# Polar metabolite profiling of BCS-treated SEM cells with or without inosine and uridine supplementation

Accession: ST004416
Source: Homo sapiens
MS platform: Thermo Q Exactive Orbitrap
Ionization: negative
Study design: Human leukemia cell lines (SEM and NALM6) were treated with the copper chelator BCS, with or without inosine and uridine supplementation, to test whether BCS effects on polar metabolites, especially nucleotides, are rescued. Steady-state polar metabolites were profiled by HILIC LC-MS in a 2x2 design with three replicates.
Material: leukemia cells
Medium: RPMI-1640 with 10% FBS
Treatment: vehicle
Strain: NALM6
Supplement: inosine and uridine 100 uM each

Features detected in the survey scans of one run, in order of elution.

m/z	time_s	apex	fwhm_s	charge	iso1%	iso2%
503.049	379	7.3e5	13	1	22	-
274.000	379	6.5e5	12	-	-	-
293.051	379	6.2e5	39	-	-	-
453.088	379	5.0e5	20	-	-	-
319.987	379	4.8e5	16	-	-	-
422.062	379	4.5e5	17	-	-	-
531.116	379	3.8e5	23	-	-	-
433.044	379	3.0e5	12	-	-	-
193.036	379	2.8e5	13	-	-	-
593.959	379	2.7e5	13	-	-	-
261.074	379	2.5e5	16	-	-	-
143.036	379	2.4e5	18	-	-	-
230.011	379	2.3e5	6	-	-	-
485.077	379	2.2e5	8	-	-	-
219.015	379	2.1e5	37	-	-	-
149.047	379	2.0e5	17	-	-	-
152.037	379	2.0e5	27	-	-	-
273.073	379	1.8e5	12	-	-	-
276.072	379	1.8e5	16	-	-	-
345.083	379	1.7e5	16	-	-	-
205.036	379	1.5e5	9	-	-	-
190.951	379	1.3e5	15	-	-	-
423.058	380	1.8e6	25	1	13	-
322.003	380	9.5e5	15	-	-	-
275.997	380	8.5e5	15	-	-	-
152.997	380	5.7e5	12	-	-	-
406.992	380	5.5e5	16	1	24	-
287.058	380	5.4e5	21	-	-	-
169.015	380	4.5e5	17	-	-	-
159.031	380	3.7e5	44	-	-	-
151.027	380	3.4e5	14	-	-	-
333.019	380	3.1e5	13	-	-	-
608.976	380	2.6e5	15	-	-	-
425.003	380	2.3e5	25	-	-	-
213.041	380	1.7e5	15	-	-	-
235.035	380	1.3e5	7	-	-	-
460.078	382	1.2e6	21	-	-	-
278.013	382	6.1e5	14	-	-	-
228.997	382	4.2e5	12	-	-	-
151.062	382	3.0e5	16	-	-	-
